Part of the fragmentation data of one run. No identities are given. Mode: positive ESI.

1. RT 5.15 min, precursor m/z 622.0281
| m/z | rel. int. |
|---|---|
| 315.025 | 99 |
| 374.106 | 66 |
| 397.053 | 62 |
| 428.953 | 69 |
| 447.065 | 77 |
| 457.966 | 75 |
| 540.004 | 139 |
| 566.998 | 82 |
| 619.224 | 91 |
| 622.027 | 999 |

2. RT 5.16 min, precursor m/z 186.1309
| m/z | rel. int. |
|---|---|
| 127.093 | 177 |
| 145.101 | 119 |
| 163.000 | 136 |
| 163.113 | 999 |
| 168.928 | 136 |
| 170.035 | 133 |
| 181.012 | 143 |
| 181.123 | 181 |
| 183.022 | 140 |
| 186.128 | 879 |

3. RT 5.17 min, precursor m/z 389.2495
| m/z | rel. int. |
|---|---|
| 80.949 | 172 |
| 98.983 | 89 |
| 103.065 | 68 |
| 164.986 | 71 |
| 211.048 | 83 |
| 288.954 | 68 |
| 329.160 | 89 |
| 345.113 | 77 |
| 346.886 | 74 |
| 389.250 | 999 |

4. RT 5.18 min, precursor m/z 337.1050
| m/z | rel. int. |
|---|---|
| 165.091 | 249 |
| 166.099 | 59 |
| 218.978 | 73 |
| 220.072 | 78 |
| 277.908 | 66 |
| 290.947 | 59 |
| 294.914 | 57 |
| 319.194 | 50 |
| 335.220 | 133 |
| 337.105 | 999 |

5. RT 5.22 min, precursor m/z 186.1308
| m/z | rel. int. |
|---|---|
| 144.990 | 91 |
| 162.036 | 119 |
| 163.005 | 311 |
| 163.116 | 999 |
| 164.117 | 195 |
| 168.073 | 85 |
| 181.016 | 76 |
| 181.125 | 396 |
| 181.951 | 107 |
| 186.129 | 582 |

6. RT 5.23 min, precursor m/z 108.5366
| m/z | rel. int. |
|---|---|
| 77.995 | 549 |
| 87.003 | 674 |
| 96.005 | 724 |
| 107.029 | 999 |

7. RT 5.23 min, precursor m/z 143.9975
| m/z | rel. int. |
|---|---|
| 83.022 | 999 |
| 84.019 | 182 |
| 84.957 | 148 |
| 98.989 | 65 |
| 116.996 | 78 |
| 117.977 | 100 |
| 121.953 | 82 |
| 122.021 | 452 |
| 125.990 | 117 |

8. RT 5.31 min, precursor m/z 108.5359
| m/z | rel. int. |
|---|---|
| 87.072 | 56 |
| 95.013 | 106 |
| 97.517 | 146 |
| 98.121 | 43 |
| 98.513 | 999 |

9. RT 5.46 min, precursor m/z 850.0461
| m/z | rel. int. |
|---|---|
| 176.068 | 85 |
| 225.018 | 80 |
| 247.933 | 87 |
| 326.910 | 80 |
| 763.629 | 80 |
| 807.950 | 95 |
| 808.008 | 999 |
| 809.006 | 151 |
| 811.013 | 100 |
| 850.054 | 354 |

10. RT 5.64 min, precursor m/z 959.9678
| m/z | rel. int. |
|---|---|
| 82.947 | 44 |
| 134.993 | 59 |
| 166.858 | 84 |
| 175.034 | 85 |
| 212.098 | 73 |
| 378.969 | 40 |
| 740.902 | 65 |
| 829.635 | 51 |
| 943.684 | 42 |
| 959.963 | 999 |

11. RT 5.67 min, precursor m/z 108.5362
| m/z | rel. int. |
|---|---|
| 87.002 | 172 |
| 87.058 | 47 |
| 96.011 | 137 |
| 97.517 | 149 |
| 98.512 | 999 |

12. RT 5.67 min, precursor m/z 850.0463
| m/z | rel. int. |
|---|---|
| 359.960 | 136 |
| 424.869 | 86 |
| 446.945 | 133 |
| 478.789 | 108 |
| 675.985 | 174 |
| 732.891 | 101 |
| 807.936 | 295 |
| 808.001 | 999 |
| 809.002 | 228 |
| 850.040 | 606 |

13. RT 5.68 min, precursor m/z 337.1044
| m/z | rel. int. |
|---|---|
| 91.058 | 66 |
| 172.986 | 74 |
| 244.043 | 79 |
| 274.725 | 92 |
| 289.785 | 122 |
| 293.127 | 71 |
| 317.061 | 89 |
| 335.209 | 110 |
| 335.229 | 135 |
| 337.103 | 999 |

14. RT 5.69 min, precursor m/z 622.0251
| m/z | rel. int. |
|---|---|
| 132.966 | 147 |
| 250.876 | 162 |
| 263.946 | 157 |
| 287.943 | 190 |
| 327.052 | 133 |
| 475.863 | 157 |
| 489.961 | 162 |
| 506.440 | 157 |
| 539.997 | 166 |
| 622.025 | 999 |

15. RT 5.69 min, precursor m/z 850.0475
| m/z | rel. int. |
|---|---|
| 84.036 | 116 |
| 299.928 | 166 |
| 363.996 | 109 |
| 451.787 | 102 |
| 543.958 | 150 |
| 673.855 | 105 |
| 675.973 | 146 |
| 808.007 | 999 |
| 808.989 | 143 |
| 850.053 | 306 |

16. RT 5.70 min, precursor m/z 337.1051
| m/z | rel. int. |
|---|---|
| 83.023 | 52 |
| 135.005 | 112 |
| 158.961 | 103 |
| 186.076 | 58 |
| 186.982 | 62 |
| 233.965 | 54 |
| 268.951 | 60 |
| 272.144 | 58 |
| 335.213 | 95 |
| 337.106 | 999 |

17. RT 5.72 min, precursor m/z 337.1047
| m/z | rel. int. |
|---|---|
| 83.020 | 129 |
| 141.094 | 86 |
| 158.961 | 113 |
| 163.038 | 90 |
| 193.995 | 101 |
| 208.973 | 129 |
| 270.951 | 90 |
| 317.177 | 144 |
| 335.217 | 113 |
| 337.102 | 999 |

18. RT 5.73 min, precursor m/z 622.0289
| m/z | rel. int. |
|---|---|
| 179.877 | 125 |
| 246.926 | 169 |
| 275.125 | 95 |
| 359.082 | 108 |
| 393.967 | 98 |
| 404.927 | 172 |
| 462.865 | 128 |
| 478.977 | 95 |
| 540.028 | 149 |
| 622.034 | 999 |

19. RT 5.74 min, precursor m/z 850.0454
| m/z | rel. int. |
|---|---|
| 83.018 | 292 |
| 84.044 | 137 |
| 339.941 | 174 |
| 509.995 | 146 |
| 530.904 | 155 |
| 573.898 | 170 |
| 807.935 | 193 |
| 807.997 | 999 |
| 808.986 | 302 |
| 850.058 | 797 |

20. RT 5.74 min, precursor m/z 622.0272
| m/z | rel. int. |
|---|---|
| 136.924 | 135 |
| 245.856 | 138 |
| 269.938 | 113 |
| 333.957 | 103 |
| 337.111 | 120 |
| 351.956 | 106 |
| 396.716 | 142 |
| 412.463 | 103 |
| 428.890 | 117 |
| 622.026 | 999 |

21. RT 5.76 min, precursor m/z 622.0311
| m/z | rel. int. |
|---|---|
| 158.969 | 157 |
| 217.159 | 79 |
| 267.959 | 81 |
| 285.950 | 69 |
| 287.940 | 91 |
| 434.450 | 89 |
| 450.877 | 84 |
| 455.866 | 76 |
| 540.005 | 148 |
| 622.026 | 999 |

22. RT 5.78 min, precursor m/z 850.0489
| m/z | rel. int. |
|---|---|
| 195.063 | 88 |
| 236.956 | 88 |
| 270.867 | 104 |
| 483.238 | 139 |
| 564.000 | 118 |
| 655.975 | 142 |
| 738.654 | 120 |
| 807.923 | 136 |
| 807.998 | 999 |
| 809.010 | 160 |

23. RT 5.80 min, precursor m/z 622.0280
| m/z | rel. int. |
|---|---|
| 83.022 | 80 |
| 290.928 | 127 |
| 318.133 | 80 |
| 413.979 | 102 |
| 414.971 | 80 |
| 539.990 | 91 |
| 540.033 | 121 |
| 558.017 | 94 |
| 593.722 | 86 |
| 622.033 | 999 |

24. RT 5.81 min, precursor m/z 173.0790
| m/z | rel. int. |
|---|---|
| 88.015 | 105 |
| 115.954 | 80 |
| 125.987 | 140 |
| 132.003 | 268 |
| 140.059 | 70 |
| 148.021 | 86 |
| 148.977 | 54 |
| 150.013 | 999 |
| 168.010 | 80 |
| 173.078 | 587 |

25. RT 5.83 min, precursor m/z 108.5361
| m/z | rel. int. |
|---|---|
| 86.009 | 307 |
| 87.010 | 999 |
| 90.951 | 333 |
| 95.011 | 320 |
| 96.010 | 410 |
| 99.949 | 179 |

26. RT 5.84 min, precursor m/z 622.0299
| m/z | rel. int. |
|---|---|
| 245.943 | 140 |
| 247.946 | 116 |
| 331.943 | 95 |
| 384.011 | 131 |
| 415.972 | 116 |
| 455.978 | 171 |
| 485.001 | 98 |
| 540.003 | 321 |
| 550.011 | 122 |
| 622.026 | 999 |

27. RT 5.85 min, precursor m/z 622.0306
| m/z | rel. int. |
|---|---|
| 165.000 | 517 |
| 206.969 | 731 |
| 212.916 | 802 |
| 342.852 | 517 |
| 353.954 | 553 |
| 393.963 | 589 |
| 453.910 | 535 |
| 466.416 | 606 |
| 540.004 | 999 |
| 618.378 | 517 |

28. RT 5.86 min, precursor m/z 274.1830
| m/z | rel. int. |
|---|---|
| 118.994 | 117 |
| 119.091 | 103 |
| 137.003 | 185 |
| 161.132 | 138 |
| 169.106 | 369 |
| 229.125 | 202 |
| 257.153 | 999 |
| 258.159 | 287 |
| 259.153 | 111 |
| 274.187 | 407 |

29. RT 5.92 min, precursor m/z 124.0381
| m/z | rel. int. |
|---|---|
| 123.055 | 999 |
| 124.039 | 875 |

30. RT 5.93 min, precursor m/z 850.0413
| m/z | rel. int. |
|---|---|
| 344.937 | 98 |
| 427.747 | 87 |
| 431.948 | 103 |
| 528.952 | 75 |
| 675.991 | 122 |
| 807.885 | 66 |
| 808.002 | 999 |
| 808.997 | 117 |
| 845.285 | 75 |
| 850.049 | 154 |

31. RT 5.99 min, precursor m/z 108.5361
| m/z | rel. int. |
|---|---|
| 80.961 | 115 |
| 87.005 | 92 |
| 89.504 | 111 |
| 96.010 | 197 |
| 97.416 | 69 |
| 97.516 | 161 |
| 97.595 | 49 |
| 97.656 | 75 |
| 97.676 | 56 |
| 98.513 | 999 |

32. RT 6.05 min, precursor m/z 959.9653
| m/z | rel. int. |
|---|---|
| 129.067 | 118 |
| 135.001 | 135 |
| 269.171 | 104 |
| 411.798 | 101 |
| 617.225 | 118 |
| 768.134 | 149 |
| 867.649 | 111 |
| 875.786 | 104 |
| 957.749 | 108 |
| 959.964 | 999 |

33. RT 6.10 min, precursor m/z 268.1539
| m/z | rel. int. |
|---|---|
| 146.993 | 78 |
| 149.095 | 168 |
| 151.110 | 999 |
| 152.111 | 186 |
| 175.121 | 109 |
| 214.985 | 90 |
| 243.935 | 84 |
| 248.008 | 84 |
| 251.155 | 74 |
| 268.156 | 565 |

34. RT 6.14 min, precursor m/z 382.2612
| m/z | rel. int. |
|---|---|
| 85.110 | 185 |
| 144.100 | 137 |
| 213.931 | 142 |
| 228.970 | 142 |
| 232.120 | 251 |
| 269.058 | 137 |
| 288.053 | 151 |
| 290.967 | 137 |
| 294.980 | 218 |
| 382.256 | 999 |

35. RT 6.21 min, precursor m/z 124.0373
| m/z | rel. int. |
|---|---|
| 80.045 | 54 |
| 84.953 | 171 |
| 96.040 | 97 |
| 105.930 | 78 |
| 113.962 | 102 |
| 124.040 | 999 |

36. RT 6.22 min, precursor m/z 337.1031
| m/z | rel. int. |
|---|---|
| 80.950 | 113 |
| 90.978 | 90 |
| 155.070 | 152 |
| 183.054 | 94 |
| 269.093 | 113 |
| 274.874 | 117 |
| 292.953 | 140 |
| 293.036 | 109 |
| 335.222 | 258 |
| 337.103 | 999 |

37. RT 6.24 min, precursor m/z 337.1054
| m/z | rel. int. |
|---|---|
| 80.946 | 135 |
| 128.902 | 126 |
| 169.195 | 90 |
| 232.921 | 130 |
| 250.936 | 73 |
| 271.001 | 94 |
| 273.052 | 86 |
| 318.258 | 82 |
| 335.219 | 118 |
| 337.103 | 999 |

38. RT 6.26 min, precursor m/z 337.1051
| m/z | rel. int. |
|---|---|
| 118.961 | 442 |
| 152.024 | 524 |
| 211.062 | 376 |
| 242.942 | 573 |
| 267.057 | 524 |
| 278.211 | 458 |
| 297.090 | 458 |
| 298.887 | 409 |
| 326.971 | 737 |
| 335.210 | 999 |

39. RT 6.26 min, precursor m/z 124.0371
| m/z | rel. int. |
|---|---|
| 80.052 | 160 |
| 98.027 | 110 |
| 113.960 | 110 |
| 124.040 | 999 |

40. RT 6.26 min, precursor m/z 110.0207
| m/z | rel. int. |
|---|---|
| 87.004 | 999 |
| 88.004 | 143 |
| 96.009 | 368 |
| 96.036 | 120 |
| 97.009 | 101 |
| 98.010 | 66 |
| 98.988 | 97 |

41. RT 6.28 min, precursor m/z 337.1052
| m/z | rel. int. |
|---|---|
| 131.069 | 92 |
| 132.985 | 78 |
| 158.964 | 78 |
| 178.998 | 119 |
| 216.070 | 101 |
| 240.126 | 81 |
| 293.018 | 78 |
| 294.921 | 98 |
| 335.214 | 95 |
| 337.105 | 999 |

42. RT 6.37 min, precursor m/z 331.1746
| m/z | rel. int. |
|---|---|
| 92.891 | 66 |
| 113.060 | 999 |
| 114.063 | 149 |
| 176.915 | 62 |
| 185.991 | 68 |
| 249.007 | 141 |
| 261.978 | 64 |
| 288.942 | 72 |
| 291.019 | 179 |
| 309.015 | 72 |

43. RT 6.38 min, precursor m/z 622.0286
| m/z | rel. int. |
|---|---|
| 158.961 | 102 |
| 193.009 | 88 |
| 269.174 | 91 |
| 274.931 | 104 |
| 294.182 | 80 |
| 337.093 | 118 |
| 477.993 | 88 |
| 502.058 | 83 |
| 541.020 | 88 |
| 622.024 | 999 |

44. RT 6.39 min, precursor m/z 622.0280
| m/z | rel. int. |
|---|---|
| 174.935 | 51 |
| 245.927 | 53 |
| 246.927 | 53 |
| 323.153 | 49 |
| 367.941 | 64 |
| 475.997 | 78 |
| 517.972 | 57 |
| 539.974 | 55 |
| 577.041 | 83 |
| 622.028 | 999 |

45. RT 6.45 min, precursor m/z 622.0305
| m/z | rel. int. |
|---|---|
| 220.925 | 66 |
| 245.939 | 112 |
| 246.921 | 82 |
| 247.933 | 105 |
| 254.943 | 66 |
| 272.915 | 71 |
| 289.941 | 117 |
| 319.165 | 80 |
| 455.991 | 75 |
| 622.027 | 999 |

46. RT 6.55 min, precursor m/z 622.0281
| m/z | rel. int. |
|---|---|
| 167.936 | 64 |
| 191.957 | 74 |
| 229.921 | 67 |
| 275.947 | 106 |
| 312.954 | 101 |
| 416.931 | 62 |
| 476.003 | 64 |
| 503.367 | 76 |
| 558.017 | 81 |
| 622.027 | 999 |

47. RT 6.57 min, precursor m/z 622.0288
| m/z | rel. int. |
|---|---|
| 204.990 | 117 |
| 245.943 | 144 |
| 249.932 | 113 |
| 272.940 | 156 |
| 311.933 | 172 |
| 322.214 | 109 |
| 403.840 | 109 |
| 440.942 | 140 |
| 477.999 | 140 |
| 622.029 | 999 |

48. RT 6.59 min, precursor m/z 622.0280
| m/z | rel. int. |
|---|---|
| 187.064 | 122 |
| 280.895 | 156 |
| 330.978 | 175 |
| 393.980 | 137 |
| 453.894 | 156 |
| 455.991 | 114 |
| 519.761 | 148 |
| 529.977 | 114 |
| 558.764 | 114 |
| 622.029 | 999 |

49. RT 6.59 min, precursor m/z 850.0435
| m/z | rel. int. |
|---|---|
| 175.039 | 77 |
| 376.189 | 67 |
| 543.964 | 90 |
| 583.938 | 90 |
| 625.805 | 96 |
| 675.976 | 71 |
| 807.903 | 100 |
| 807.998 | 999 |
| 808.992 | 146 |
| 850.040 | 422 |

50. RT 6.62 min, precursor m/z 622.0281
| m/z | rel. int. |
|---|---|
| 107.964 | 69 |
| 182.971 | 81 |
| 288.931 | 113 |
| 412.821 | 79 |
| 475.983 | 71 |
| 486.895 | 101 |
| 512.806 | 81 |
| 540.016 | 91 |
| 564.015 | 79 |
| 622.026 | 999 |

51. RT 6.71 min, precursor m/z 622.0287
| m/z | rel. int. |
|---|---|
| 132.966 | 67 |
| 191.957 | 112 |
| 266.986 | 92 |
| 331.947 | 65 |
| 351.958 | 65 |
| 495.994 | 62 |
| 526.528 | 77 |
| 576.902 | 67 |
| 598.775 | 75 |
| 622.027 | 999 |

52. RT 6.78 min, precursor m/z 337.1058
| m/z | rel. int. |
|---|---|
| 83.021 | 125 |
| 127.037 | 89 |
| 140.905 | 75 |
| 192.848 | 75 |
| 237.022 | 114 |
| 250.936 | 111 |
| 291.024 | 103 |
| 292.962 | 75 |
| 324.190 | 75 |
| 337.105 | 999 |

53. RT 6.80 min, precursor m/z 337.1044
| m/z | rel. int. |
|---|---|
| 121.102 | 105 |
| 146.996 | 110 |
| 184.046 | 110 |
| 235.127 | 101 |
| 249.178 | 115 |
| 258.950 | 119 |
| 276.880 | 128 |
| 315.959 | 115 |
| 335.041 | 105 |
| 337.103 | 999 |

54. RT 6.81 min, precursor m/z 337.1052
| m/z | rel. int. |
|---|---|
| 80.949 | 70 |
| 142.947 | 61 |
| 189.065 | 123 |
| 220.982 | 87 |
| 235.172 | 95 |
| 242.893 | 89 |
| 319.290 | 70 |
| 334.951 | 84 |
| 335.219 | 137 |
| 337.104 | 999 |

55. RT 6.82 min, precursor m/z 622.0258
| m/z | rel. int. |
|---|---|
| 166.006 | 83 |
| 266.931 | 71 |
| 315.893 | 76 |
| 330.937 | 71 |
| 351.957 | 113 |
| 411.181 | 74 |
| 478.217 | 79 |
| 494.006 | 98 |
| 540.012 | 106 |
| 622.028 | 999 |

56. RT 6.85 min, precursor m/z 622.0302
| m/z | rel. int. |
|---|---|
| 271.944 | 80 |
| 337.104 | 94 |
| 379.369 | 83 |
| 437.965 | 83 |
| 475.992 | 122 |
| 477.994 | 89 |
| 516.904 | 100 |
| 523.629 | 86 |
| 539.996 | 94 |
| 622.031 | 999 |

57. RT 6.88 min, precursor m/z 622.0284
| m/z | rel. int. |
|---|---|
| 83.022 | 107 |
| 158.963 | 114 |
| 190.986 | 141 |
| 263.949 | 134 |
| 353.983 | 107 |
| 413.975 | 137 |
| 450.821 | 104 |
| 502.863 | 117 |
| 618.399 | 107 |
| 622.028 | 999 |

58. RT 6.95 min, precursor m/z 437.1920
| m/z | rel. int. |
|---|---|
| 83.020 | 47 |
| 87.044 | 105 |
| 195.045 | 53 |
| 236.939 | 56 |
| 261.929 | 51 |
| 278.934 | 78 |
| 296.821 | 49 |
| 299.991 | 67 |
| 396.052 | 53 |
| 437.193 | 999 |

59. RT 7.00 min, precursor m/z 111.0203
| m/z | rel. int. |
|---|---|
| 87.004 | 999 |
| 88.004 | 590 |
| 96.009 | 600 |
| 97.008 | 300 |
| 97.116 | 93 |
| 99.016 | 147 |
| 106.016 | 289 |

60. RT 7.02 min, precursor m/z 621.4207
| m/z | rel. int. |
|---|---|
| 175.133 | 40 |
| 227.927 | 35 |
| 314.227 | 30 |
| 453.527 | 36 |
| 471.130 | 34 |
| 476.931 | 46 |
| 495.015 | 40 |
| 508.859 | 34 |
| 565.300 | 39 |
| 621.419 | 999 |

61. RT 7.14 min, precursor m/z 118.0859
| m/z | rel. int. |
|---|---|
| 89.964 | 103 |
| 118.086 | 999 |

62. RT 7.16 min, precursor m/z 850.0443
| m/z | rel. int. |
|---|---|
| 246.904 | 121 |
| 302.182 | 118 |
| 348.972 | 212 |
| 355.963 | 129 |
| 506.716 | 114 |
| 772.217 | 129 |
| 807.994 | 999 |
| 808.986 | 149 |
| 809.030 | 192 |
| 850.052 | 337 |

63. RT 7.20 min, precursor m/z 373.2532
| m/z | rel. int. |
|---|---|
| 163.004 | 90 |
| 197.056 | 121 |
| 198.107 | 117 |
| 230.872 | 100 |
| 292.944 | 83 |
| 310.834 | 79 |
| 320.883 | 79 |
| 348.930 | 96 |
| 371.189 | 93 |
| 373.257 | 999 |

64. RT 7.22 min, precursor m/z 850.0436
| m/z | rel. int. |
|---|---|
| 190.021 | 18 |
| 324.931 | 19 |
| 437.195 | 999 |
| 438.199 | 297 |
| 439.200 | 81 |
| 655.980 | 18 |
| 675.986 | 36 |
| 807.997 | 137 |
| 809.007 | 19 |
| 850.043 | 49 |

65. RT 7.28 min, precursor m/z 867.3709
| m/z | rel. int. |
|---|---|
| 158.963 | 32 |
| 437.189 | 66 |
| 453.083 | 40 |
| 453.166 | 999 |
| 454.159 | 229 |
| 455.171 | 140 |
| 456.171 | 46 |
| 484.872 | 31 |
| 551.793 | 37 |
| 697.014 | 36 |

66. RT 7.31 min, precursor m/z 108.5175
| m/z | rel. int. |
|---|---|
| 77.998 | 433 |
| 82.995 | 183 |
| 87.002 | 899 |
| 87.064 | 549 |
| 95.014 | 533 |
| 96.011 | 999 |
| 100.134 | 383 |
| 106.014 | 533 |

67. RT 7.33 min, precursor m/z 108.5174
| m/z | rel. int. |
|---|---|
| 95.004 | 679 |
| 96.009 | 939 |
| 98.027 | 999 |
| 99.018 | 699 |
| 100.074 | 240 |

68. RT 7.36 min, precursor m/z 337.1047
| m/z | rel. int. |
|---|---|
| 135.007 | 102 |
| 210.836 | 161 |
| 235.045 | 110 |
| 250.941 | 105 |
| 267.254 | 88 |
| 284.882 | 102 |
| 292.900 | 85 |
| 313.886 | 96 |
| 335.219 | 291 |
| 337.105 | 999 |

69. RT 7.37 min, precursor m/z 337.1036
| m/z | rel. int. |
|---|---|
| 83.021 | 75 |
| 122.987 | 82 |
| 140.065 | 82 |
| 208.976 | 108 |
| 250.953 | 108 |
| 265.006 | 144 |
| 276.960 | 118 |
| 278.898 | 79 |
| 335.228 | 213 |
| 337.106 | 999 |

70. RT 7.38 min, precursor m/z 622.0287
| m/z | rel. int. |
|---|---|
| 158.967 | 66 |
| 170.904 | 80 |
| 236.888 | 74 |
| 236.982 | 69 |
| 366.968 | 132 |
| 411.982 | 74 |
| 527.901 | 69 |
| 530.696 | 77 |
| 558.027 | 119 |
| 622.024 | 999 |

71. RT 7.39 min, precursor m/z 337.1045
| m/z | rel. int. |
|---|---|
| 80.948 | 105 |
| 137.049 | 105 |
| 158.962 | 89 |
| 180.030 | 99 |
| 214.924 | 89 |
| 237.147 | 105 |
| 292.940 | 99 |
| 320.905 | 112 |
| 335.227 | 122 |
| 337.106 | 999 |

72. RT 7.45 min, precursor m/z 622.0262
| m/z | rel. int. |
|---|---|
| 80.948 | 142 |
| 204.970 | 106 |
| 267.938 | 77 |
| 332.935 | 80 |
| 360.954 | 95 |
| 372.985 | 83 |
| 393.968 | 71 |
| 408.828 | 71 |
| 540.000 | 177 |
| 622.030 | 999 |

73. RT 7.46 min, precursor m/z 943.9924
| m/z | rel. int. |
|---|---|
| 158.967 | 97 |
| 284.179 | 107 |
| 352.882 | 107 |
| 600.802 | 100 |
| 710.697 | 118 |
| 747.279 | 165 |
| 849.705 | 111 |
| 877.623 | 100 |
| 882.137 | 236 |
| 943.997 | 999 |

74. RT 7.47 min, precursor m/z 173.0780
| m/z | rel. int. |
|---|---|
| 128.104 | 79 |
| 130.007 | 82 |
| 133.007 | 70 |
| 133.925 | 103 |
| 149.937 | 82 |
| 150.013 | 465 |
| 151.937 | 67 |
| 157.088 | 82 |
| 167.949 | 64 |
| 173.080 | 999 |

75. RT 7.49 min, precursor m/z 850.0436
| m/z | rel. int. |
|---|---|
| 135.006 | 114 |
| 175.977 | 114 |
| 319.926 | 111 |
| 451.938 | 132 |
| 543.953 | 171 |
| 808.003 | 999 |
| 808.936 | 111 |
| 809.019 | 378 |
| 845.970 | 136 |
| 850.047 | 681 |

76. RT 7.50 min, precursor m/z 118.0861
| m/z | rel. int. |
|---|---|
| 77.004 | 103 |
| 118.085 | 999 |

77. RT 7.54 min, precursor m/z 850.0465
| m/z | rel. int. |
|---|---|
| 339.944 | 95 |
| 437.196 | 225 |
| 563.970 | 141 |
| 638.864 | 103 |
| 675.970 | 176 |
| 808.004 | 999 |
| 808.996 | 249 |
| 809.989 | 92 |
| 838.607 | 92 |
| 850.054 | 403 |

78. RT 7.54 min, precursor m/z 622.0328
| m/z | rel. int. |
|---|---|
| 161.015 | 92 |
| 208.965 | 119 |
| 288.926 | 147 |
| 413.970 | 143 |
| 477.020 | 102 |
| 512.248 | 109 |
| 518.791 | 102 |
| 540.011 | 164 |
| 604.856 | 92 |
| 622.028 | 999 |

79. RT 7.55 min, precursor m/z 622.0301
| m/z | rel. int. |
|---|---|
| 153.063 | 74 |
| 193.067 | 62 |
| 204.978 | 55 |
| 238.886 | 51 |
| 245.934 | 90 |
| 351.955 | 70 |
| 393.980 | 119 |
| 558.007 | 57 |
| 620.354 | 76 |
| 622.025 | 999 |

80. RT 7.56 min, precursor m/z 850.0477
| m/z | rel. int. |
|---|---|
| 290.895 | 86 |
| 406.777 | 84 |
| 437.210 | 114 |
| 438.184 | 84 |
| 439.127 | 76 |
| 633.933 | 76 |
| 675.978 | 208 |
| 807.998 | 999 |
| 810.013 | 86 |
| 850.057 | 500 |

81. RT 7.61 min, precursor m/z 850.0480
| m/z | rel. int. |
|---|---|
| 82.999 | 95 |
| 222.930 | 106 |
| 587.287 | 97 |
| 690.671 | 111 |
| 807.035 | 97 |
| 807.901 | 100 |
| 808.006 | 999 |
| 808.999 | 278 |
| 810.911 | 111 |
| 850.045 | 518 |

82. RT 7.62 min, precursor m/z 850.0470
| m/z | rel. int. |
|---|---|
| 206.969 | 91 |
| 226.074 | 85 |
| 246.928 | 102 |
| 451.956 | 125 |
| 563.967 | 174 |
| 675.989 | 97 |
| 786.722 | 94 |
| 808.005 | 999 |
| 809.008 | 418 |
| 810.018 | 88 |

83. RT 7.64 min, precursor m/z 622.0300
| m/z | rel. int. |
|---|---|
| 208.962 | 82 |
| 212.901 | 98 |
| 263.947 | 92 |
| 290.009 | 104 |
| 401.018 | 101 |
| 404.899 | 85 |
| 426.766 | 123 |
| 468.430 | 104 |
| 527.891 | 98 |
| 622.028 | 999 |

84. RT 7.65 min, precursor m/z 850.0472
| m/z | rel. int. |
|---|---|
| 150.976 | 84 |
| 248.918 | 99 |
| 416.788 | 96 |
| 675.965 | 180 |
| 676.988 | 129 |
| 754.689 | 87 |
| 807.998 | 999 |
| 808.842 | 90 |
| 809.015 | 247 |
| 850.055 | 436 |

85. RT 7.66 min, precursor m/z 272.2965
| m/z | rel. int. |
|---|---|
| 137.007 | 184 |
| 154.981 | 138 |
| 155.012 | 99 |
| 169.998 | 74 |
| 186.012 | 85 |
| 212.977 | 110 |
| 222.917 | 74 |
| 224.102 | 78 |
| 247.961 | 71 |
| 272.295 | 999 |

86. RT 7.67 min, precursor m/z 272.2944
| m/z | rel. int. |
|---|---|
| 118.993 | 173 |
| 137.003 | 88 |
| 179.032 | 81 |
| 197.199 | 73 |
| 211.925 | 66 |
| 244.934 | 88 |
| 247.971 | 59 |
| 248.994 | 95 |
| 270.310 | 103 |
| 272.295 | 999 |

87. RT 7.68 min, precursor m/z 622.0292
| m/z | rel. int. |
|---|---|
| 248.920 | 99 |
| 287.948 | 183 |
| 290.923 | 84 |
| 374.977 | 99 |
| 472.908 | 87 |
| 476.010 | 96 |
| 501.805 | 84 |
| 539.939 | 90 |
| 562.881 | 120 |
| 622.029 | 999 |

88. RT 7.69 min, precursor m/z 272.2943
| m/z | rel. int. |
|---|---|
| 134.966 | 97 |
| 145.100 | 100 |
| 155.020 | 111 |
| 177.028 | 100 |
| 178.960 | 90 |
| 210.966 | 193 |
| 230.905 | 107 |
| 248.999 | 175 |
| 255.160 | 90 |
| 272.297 | 999 |

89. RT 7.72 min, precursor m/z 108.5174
| m/z | rel. int. |
|---|---|
| 89.501 | 51 |
| 97.505 | 102 |
| 98.010 | 252 |
| 98.511 | 999 |
| 99.018 | 194 |
| 99.504 | 77 |
| 108.514 | 66 |

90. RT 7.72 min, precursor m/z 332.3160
| m/z | rel. int. |
|---|---|
| 149.058 | 102 |
| 158.021 | 99 |
| 197.034 | 81 |
| 250.941 | 81 |
| 269.933 | 93 |
| 288.950 | 198 |
| 290.946 | 120 |
| 292.946 | 93 |
| 330.299 | 381 |
| 332.311 | 999 |

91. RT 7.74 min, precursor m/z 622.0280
| m/z | rel. int. |
|---|---|
| 163.040 | 109 |
| 278.004 | 135 |
| 311.950 | 113 |
| 324.222 | 109 |
| 336.074 | 131 |
| 478.005 | 109 |
| 512.773 | 124 |
| 512.934 | 120 |
| 540.021 | 158 |
| 622.028 | 999 |

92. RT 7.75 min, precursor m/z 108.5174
| m/z | rel. int. |
|---|---|
| 86.006 | 234 |
| 87.002 | 999 |
| 96.011 | 671 |
| 98.015 | 375 |
| 105.014 | 343 |

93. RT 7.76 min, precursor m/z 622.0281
| m/z | rel. int. |
|---|---|
| 268.974 | 88 |
| 307.236 | 94 |
| 336.824 | 91 |
| 355.840 | 102 |
| 393.971 | 102 |
| 396.899 | 88 |
| 428.891 | 94 |
| 456.846 | 138 |
| 500.859 | 91 |
| 622.027 | 999 |

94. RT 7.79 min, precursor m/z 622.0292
| m/z | rel. int. |
|---|---|
| 246.936 | 75 |
| 265.945 | 117 |
| 267.942 | 75 |
| 288.901 | 84 |
| 368.907 | 75 |
| 399.835 | 94 |
| 460.855 | 84 |
| 540.003 | 120 |
| 576.327 | 78 |
| 622.032 | 999 |

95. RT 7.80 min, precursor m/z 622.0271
| m/z | rel. int. |
|---|---|
| 144.002 | 85 |
| 158.043 | 106 |
| 244.170 | 88 |
| 252.918 | 77 |
| 333.949 | 91 |
| 394.946 | 77 |
| 424.888 | 109 |
| 442.829 | 88 |
| 499.120 | 77 |
| 622.027 | 999 |

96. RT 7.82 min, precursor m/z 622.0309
| m/z | rel. int. |
|---|---|
| 252.813 | 102 |
| 254.925 | 96 |
| 270.918 | 90 |
| 287.950 | 224 |
| 289.950 | 154 |
| 331.957 | 138 |
| 500.818 | 125 |
| 503.179 | 93 |
| 558.016 | 106 |
| 622.031 | 999 |

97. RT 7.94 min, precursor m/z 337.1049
| m/z | rel. int. |
|---|---|
| 83.085 | 158 |
| 154.967 | 125 |
| 167.007 | 135 |
| 214.055 | 149 |
| 250.947 | 186 |
| 293.851 | 139 |
| 334.856 | 265 |
| 335.220 | 214 |
| 335.257 | 125 |
| 337.104 | 999 |

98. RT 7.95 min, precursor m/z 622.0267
| m/z | rel. int. |
|---|---|
| 288.923 | 47 |
| 304.902 | 71 |
| 337.104 | 101 |
| 356.915 | 47 |
| 455.982 | 67 |
| 464.845 | 65 |
| 464.904 | 47 |
| 475.993 | 56 |
| 540.000 | 75 |
| 622.026 | 999 |

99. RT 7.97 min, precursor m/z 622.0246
| m/z | rel. int. |
|---|---|
| 211.964 | 68 |
| 288.918 | 65 |
| 353.832 | 70 |
| 413.973 | 80 |
| 507.879 | 106 |
| 539.701 | 77 |
| 540.006 | 104 |
| 562.544 | 80 |
| 602.011 | 68 |
| 622.032 | 999 |

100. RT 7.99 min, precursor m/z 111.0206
| m/z | rel. int. |
|---|---|
| 77.014 | 167 |
| 87.005 | 554 |
| 88.004 | 329 |
| 97.010 | 999 |
| 97.029 | 219 |
| 98.008 | 387 |
| 98.023 | 219 |
| 99.013 | 352 |
| 106.014 | 999 |
| 108.993 | 69 |

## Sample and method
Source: Mus musculus
Mass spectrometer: maXis
Study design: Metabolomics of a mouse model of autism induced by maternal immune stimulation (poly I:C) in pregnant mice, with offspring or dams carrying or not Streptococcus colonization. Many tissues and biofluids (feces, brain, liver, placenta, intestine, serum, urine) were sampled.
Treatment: poly I:C, Streptococcus
Material: urine
Study: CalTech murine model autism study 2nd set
